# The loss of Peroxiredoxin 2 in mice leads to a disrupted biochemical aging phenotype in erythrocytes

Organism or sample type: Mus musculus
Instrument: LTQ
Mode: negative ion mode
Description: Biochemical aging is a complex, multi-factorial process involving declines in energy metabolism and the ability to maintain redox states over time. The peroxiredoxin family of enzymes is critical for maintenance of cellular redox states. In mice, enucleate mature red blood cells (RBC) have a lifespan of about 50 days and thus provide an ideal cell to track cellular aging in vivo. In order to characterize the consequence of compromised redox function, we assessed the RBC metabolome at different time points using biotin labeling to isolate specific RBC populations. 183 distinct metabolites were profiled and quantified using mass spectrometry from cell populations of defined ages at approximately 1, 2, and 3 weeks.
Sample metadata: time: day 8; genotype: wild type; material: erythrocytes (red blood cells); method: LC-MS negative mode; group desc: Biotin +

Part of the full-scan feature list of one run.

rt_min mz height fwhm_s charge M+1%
5.09 441.5 1.9e3 5 - -
5.09 534.1 1.9e3 4 - -
5.09 437.1 1.8e3 5 - -
5.09 611.0 1.8e3 5 - -
5.09 678.3 1.6e3 5 - -
5.09 527.8 1.5e3 6 - -
5.09 804.7 1.4e3 3 - -
5.09 421.2 1.3e3 3 - -
5.10 266.4 1.0e4 2 - -
5.10 328.6 5.9e3 2 - -
5.10 861.6 2.8e3 4 - -
5.10 858.6 2.3e3 4 - -
5.10 716.1 1.8e3 4 - -
5.11 206.4 1.2e4 3 - -
5.11 315.4 1.1e4 2 - -
5.11 344.2 8.9e3 2 - -
5.11 436.4 4.1e3 8 - -
5.11 475.8 2.2e3 5 - -
5.11 698.4 2.0e3 3 - -
5.11 619.6 1.5e3 3 - -
5.11 426.1 1.4e3 6 - -
5.11 310.5 4.2e3 4 - -
5.11 430.0 1.9e3 3 - -
5.11 575.4 1.6e3 5 - -
5.11 771.8 1.5e3 2 - -
5.12 463.0 4.0e3 3 - -
5.12 554.3 3.5e3 3 - -
5.12 361.2 3.3e3 8 - -
5.12 528.3 2.9e3 2 - -
5.12 523.9 2.7e3 3 - -
5.12 419.1 2.6e3 4 - -
5.12 657.1 2.6e3 4 - -
5.12 376.1 2.5e3 5 - -
5.12 555.9 1.9e3 4 - -
5.12 613.9 1.8e3 5 - -
5.12 492.8 1.7e3 6 - -
5.12 887.5 1.7e3 3 - -
5.12 450.3 1.4e3 3 - -
5.12 550.2 1.4e3 4 - -
5.13 109.2 1.2e4 109 - -
5.13 524.8 6.7e3 3 - -
5.13 792.1 2.8e3 3 - -
5.13 860.2 2.6e3 6 - -
5.13 455.2 2.5e3 2 - -
5.14 357.1 1.2e4 3 - -
5.14 358.1 5.5e3 2 - -
5.14 415.2 5.0e3 4 - -
5.14 376.5 4.8e3 4 - -
5.14 844.3 2.9e3 9 - -
5.14 410.4 2.4e3 5 - -
5.14 895.9 2.0e3 3 - -
5.14 514.7 1.6e3 6 - -
5.14 511.2 1.6e3 6 - -
5.14 662.4 1.4e3 7 - -
5.14 412.2 6.6e3 1 - -
5.14 356.3 6.1e3 2 - -
5.14 712.3 5.9e3 2 - -
5.14 658.9 4.3e3 2 - -
5.14 734.2 2.2e3 3 - -
5.14 447.6 1.9e3 3 - -
5.14 735.4 1.7e3 5 - -
5.14 903.9 1.4e3 6 1 90
5.15 370.6 1.3e4 2 - -
5.15 389.3 6.3e3 2 - -
5.15 390.3 6.0e3 2 - -
5.15 501.2 4.8e3 2 - -
5.15 373.7 4.2e3 4 - -
5.15 396.3 3.0e3 4 - -
5.15 871.3 2.9e3 11 - -
5.15 576.4 2.2e3 4 - -
5.15 856.3 1.8e3 3 - -
5.15 512.1 1.8e3 7 - -
5.15 580.3 1.8e3 3 - -
5.15 902.4 1.7e3 4 - -
5.16 338.4 8.6e3 2 - -
5.16 362.1 7.2e3 3 - -
5.16 433.0 4.1e3 3 - -
5.16 764.4 3.3e3 3 - -
5.16 421.3 2.7e3 4 - -
5.16 503.2 2.1e3 5 - -
5.16 786.6 2.0e3 5 - -
5.16 495.4 1.8e3 3 - -
5.16 546.6 1.7e3 5 - -
5.16 452.0 1.7e3 6 - -
5.16 618.9 1.6e3 5 - -
5.16 582.2 1.6e3 5 - -
5.16 930.0 1.6e3 3 - -
5.16 513.3 1.5e3 4 - -
5.16 432.1 8.2e3 3 - -
5.16 374.3 5.1e3 6 - -
5.16 395.6 3.0e3 3 - -
5.16 442.1 2.2e3 5 - -
5.16 804.2 1.5e3 5 - -
5.16 519.1 1.5e3 3 - -
5.17 462.4 4.5e3 3 - -
5.17 531.2 3.4e3 3 - -
5.17 845.3 2.7e3 8 - -
5.17 470.6 2.6e3 4 - -
5.17 621.5 2.5e3 2 - -
5.17 450.9 2.1e3 6 - -
